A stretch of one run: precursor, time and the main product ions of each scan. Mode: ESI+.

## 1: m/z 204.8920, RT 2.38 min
strong (over 30%)	188.0791 164.9809 166.9637 176.0736 137.1016 162.9999 167.0280 116.9690 120.9498 158.0005
medium (5 to 30%)	122.0261 165.1098 138.9641 146.9701 149.0627 186.0158 148.9462 166.9515 168.9458 145.0067 162.0540 185.0375

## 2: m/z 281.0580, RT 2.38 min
strong (over 30%)	123.0793 122.0731 165.0768 243.0812
medium (5 to 30%)	202.0482 201.0491 122.0626 225.0710 115.0408 165.1550 139.1152 213.8865 242.0892 231.0750
weak (up to 5%)	82.0559 241.8888 266.9976 220.0817 150.9366 194.9216 222.0047 185.1386

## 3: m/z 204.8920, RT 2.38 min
strong (over 30%)	188.0730 138.9679 190.0883 166.9567 148.9479 149.0548 177.0685 148.9730
medium (5 to 30%)	165.9836 124.0917 158.9729 189.0663 164.9993 160.0762 174.0540 164.9757 191.0622 164.9879 148.0689 167.0199 88.9808 146.9711

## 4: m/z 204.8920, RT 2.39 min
strong (over 30%)	166.9574 164.9836 149.0626 160.0703
medium (5 to 30%)	188.0791 84.9575 140.9544 190.0274 125.9838 135.0085 169.0549 162.9959 176.0706 188.0674 81.0726 164.0390 130.0766 166.0598 189.0318 164.8990 132.0779 148.0758

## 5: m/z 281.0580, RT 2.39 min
strong (over 30%)	123.0801 165.0773 122.0676 122.0798 202.0456 172.8625
medium (5 to 30%)	213.8887 225.0756 243.0758 242.1515 122.1627 241.0529 202.0580 181.9481 236.0951 107.0852 200.8614 81.0469 191.9518 196.9574 113.9655 220.0417

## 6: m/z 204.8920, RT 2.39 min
strong (over 30%)	138.9644 188.0705 176.0833 164.9824 166.9599 167.0318 188.0913 163.0042
medium (5 to 30%)	184.9686 160.0836 149.0568 148.0749 171.0150 169.0125 156.9782 164.9026 98.9567 189.0831 116.9967 94.9651 135.0731 176.0658

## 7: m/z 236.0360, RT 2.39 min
strong (over 30%)	176.0698 194.9591 176.9561
medium (5 to 30%)	195.9298 197.0367 177.0730 150.9653 199.0122 107.0521 171.0296 179.1286 150.9840 196.0354 211.2435 113.9375 198.7748 207.8255 221.1570 212.9407 217.0687 74.9102 84.0373

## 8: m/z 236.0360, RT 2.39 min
strong (over 30%)	176.0703 194.9656
medium (5 to 30%)	177.0736 177.0544 150.9641 176.9530 179.1023 195.9301 197.0336 204.0675 195.0242 192.0071 189.0364 148.0772 194.9465 198.0318 166.9622 155.9648 157.0145 150.0546 199.0163 217.0689

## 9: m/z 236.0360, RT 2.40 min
strong (over 30%)	176.0715 194.9531
medium (5 to 30%)	177.0735 153.0438 150.9618 195.9322 196.9627 177.0519 197.0736 195.0171 189.0410 193.9261 132.9656 136.0804
weak (up to 5%)	216.9435 100.9924 195.0815 204.0687 194.0821 181.0089 198.9672 205.0729

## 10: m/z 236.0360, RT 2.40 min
strong (over 30%)	176.0721 194.9549
medium (5 to 30%)	176.9466 166.9579 150.9654 195.9306 199.0177 203.0571 177.0692 204.0675 107.0495 220.1094 197.9276 166.9660 195.0297 150.0572 148.0771 100.9920 187.0498 174.9900 135.9424 132.9626

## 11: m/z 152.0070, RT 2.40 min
strong (over 30%)	113.9643
medium (5 to 30%)	123.0698 72.9348 111.9723 124.0194 113.0154 124.0720 80.0512 118.0677 114.9725 109.0510 51.9212 90.0319 70.9569 114.0607 134.0061 137.0430 137.0252 116.9735

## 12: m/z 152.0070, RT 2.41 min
strong (over 30%)	123.0673 80.0556 124.0221 109.0527 113.9625 136.0433 134.0572
medium (5 to 30%)	124.0723 97.0082 94.0630 108.0465 97.0909 124.0437 138.0590 55.9350 126.0067 135.0656 83.0487 72.9379 115.0510 133.0388

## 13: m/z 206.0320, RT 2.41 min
strong (over 30%)	188.0707
medium (5 to 30%)	166.9573 201.7584 122.0227 138.9664 125.9850 185.0454 188.0348 148.0760 167.0293 146.0211 167.0710 138.9545 166.0011 191.0294 143.9009
weak (up to 5%)	127.9350 169.0039 189.0747 164.9821 120.0457 177.1003

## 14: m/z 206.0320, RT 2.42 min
strong (over 30%)	188.0690 166.9615
medium (5 to 30%)	160.0804 188.0329 122.0243 189.0376 188.0554 164.9767 159.0614 144.0431 156.9695 145.0575 138.9635 164.0615 132.0418 176.0693 168.0873 169.0134 170.0767 104.0545 94.0295
weak (up to 5%)	149.0633

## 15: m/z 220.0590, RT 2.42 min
strong (over 30%)	97.9693 141.9594 202.1079
medium (5 to 30%)	124.0758 184.0964 95.9707 160.0022 90.0539 220.0593 112.0789 174.1065 183.0278 141.0105 142.0859 201.0464 174.1179 201.0606 100.9308 136.0623 185.0991 139.9637 201.0780

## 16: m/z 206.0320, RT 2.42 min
strong (over 30%)	188.0349 188.0716 166.9599
medium (5 to 30%)	138.9649 164.9792 132.0462 188.1353 189.0453 136.0209 156.9765 144.0435 146.9693 169.0452 167.9842 163.0470 167.0174
weak (up to 5%)	146.0285 122.0219 169.0130 160.0477 104.0469 192.0376

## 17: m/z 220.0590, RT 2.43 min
strong (over 30%)	184.0973 97.9687 202.1091 141.9600 90.0551 116.0322
medium (5 to 30%)	142.0896 124.0793 207.0296 95.9745 192.0676 160.9621 203.1141 90.0612 185.0937 162.0121 95.0537 165.0554 200.9719 113.0609 183.0239 201.0284

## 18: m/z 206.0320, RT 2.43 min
strong (over 30%)	188.0337
medium (5 to 30%)	188.0717 166.9603 189.0351 138.9670 144.0407 160.0369 132.0487 132.0395 149.0613 202.1029 169.0430 122.0228 146.9721 165.9811 178.0944 188.0616 184.9667 160.0461 164.9761 182.9904
weak (up to 5%)	60.9910

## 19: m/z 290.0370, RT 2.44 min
strong (over 30%)	204.9522 161.9189 160.0178 222.9647 189.9142 250.9620
medium (5 to 30%)	232.9154 254.0579 188.9047 160.9606 206.9204 272.0727 149.9472 233.9080 232.0766 91.0544 179.0323 237.9963 178.0304 226.0633 275.0668 137.9578

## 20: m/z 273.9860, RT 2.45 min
strong (over 30%)	206.9158 188.9091 234.9078 150.0002
medium (5 to 30%)	144.0534 215.0185 216.9939 217.8606 235.0957 191.0219 188.0674 259.1152 233.9983 202.2258 258.0941 193.0086 170.9924 78.9991 257.0522 175.8879 235.1761 258.1549

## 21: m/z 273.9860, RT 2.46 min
strong (over 30%)	188.9023 206.9188 215.0103 234.9147 95.0516 190.9466 193.9028 236.0580 237.0458 144.9161 211.0027 193.0062
medium (5 to 30%)	197.0031 234.9048 217.8537 248.8756 215.0241 216.9553 125.0199 187.0129 216.0235 257.0930

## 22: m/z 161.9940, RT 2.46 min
strong (over 30%)	144.0433 124.9592 134.0567 144.0529 133.0779 144.0968 134.0687 149.0548 146.0999 91.0579
medium (5 to 30%)	123.0784 81.9527 146.0200 135.0447 145.0560 103.0056 121.0508 145.0462 123.9668 134.0772 130.0053 150.0249

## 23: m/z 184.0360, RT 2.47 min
strong (over 30%)	97.9686 100.9571
medium (5 to 30%)	113.9635 141.9834 98.9682 141.9583 170.0105 62.0610 132.0419 125.9932
weak (up to 5%)	146.0018 168.0485 142.0282 143.9280 106.0238 122.9991 63.0620 120.0218 149.0413 167.0585 159.0792 101.9633

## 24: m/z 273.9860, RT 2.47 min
strong (over 30%)	237.0448 206.9156 188.9067 193.0571 190.9501 255.1723 206.9255 235.0251 239.0848
medium (5 to 30%)	238.9863 169.0811 169.0106 258.0631 209.9826 235.0105 173.0395 189.0520 193.0074 255.1896 127.9600 197.0009 237.0308

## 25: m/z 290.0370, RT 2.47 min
strong (over 30%)	204.9510 188.9055 222.9603
medium (5 to 30%)	250.9545 161.9172 160.9604 233.9046 206.9194 149.0412 208.9157 185.9178 256.0513 189.9137 250.0210 272.1013 206.9085 166.0045 213.8669 249.0017 189.0245 203.0391 210.0283

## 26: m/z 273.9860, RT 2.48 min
strong (over 30%)	188.9050 237.0458 235.0190 149.9212 206.9146 160.9131
medium (5 to 30%)	189.0383 259.1124 236.0251 256.0448 205.0924 234.9057 193.0533 257.9583 235.1711 203.1102 216.9422 186.9448 189.9277 105.0725 190.0178 148.9061

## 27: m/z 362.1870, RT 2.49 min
strong (over 30%)	102.0924 248.8884
medium (5 to 30%)	237.1065 203.0115 123.1204 128.1053 232.9163 172.9299 287.7795 95.9489 178.9443 103.0954 124.0171 278.0374 259.9518 268.9946 150.1953 200.9309 344.2034 326.9491 150.0656 182.2156

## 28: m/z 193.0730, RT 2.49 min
strong (over 30%)	148.0762 178.0137 113.9644 153.0155 72.9410 135.0448 155.0228 176.0712 176.0957 135.0630 149.0771 133.0545 133.0449
medium (5 to 30%)	153.0084 174.1489 177.0730 81.9515 140.0698 72.9341 138.0662 146.0570 175.1073

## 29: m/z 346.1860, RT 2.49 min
strong (over 30%)	246.1318 102.0905 308.0418 267.0558
medium (5 to 30%)	188.9070 208.9260 286.9050 309.1289 286.9371 328.8755 220.8357 259.8716 247.1687 258.9532 173.0400 189.0229 189.0744 251.8898 255.9177 254.8953 242.8740 232.0167

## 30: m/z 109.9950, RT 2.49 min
strong (over 30%)	82.0640

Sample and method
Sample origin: Lecanicillium psalliotae
Acquired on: Xevo TQ MS
Strain: H35
Medium: brown rice
Title: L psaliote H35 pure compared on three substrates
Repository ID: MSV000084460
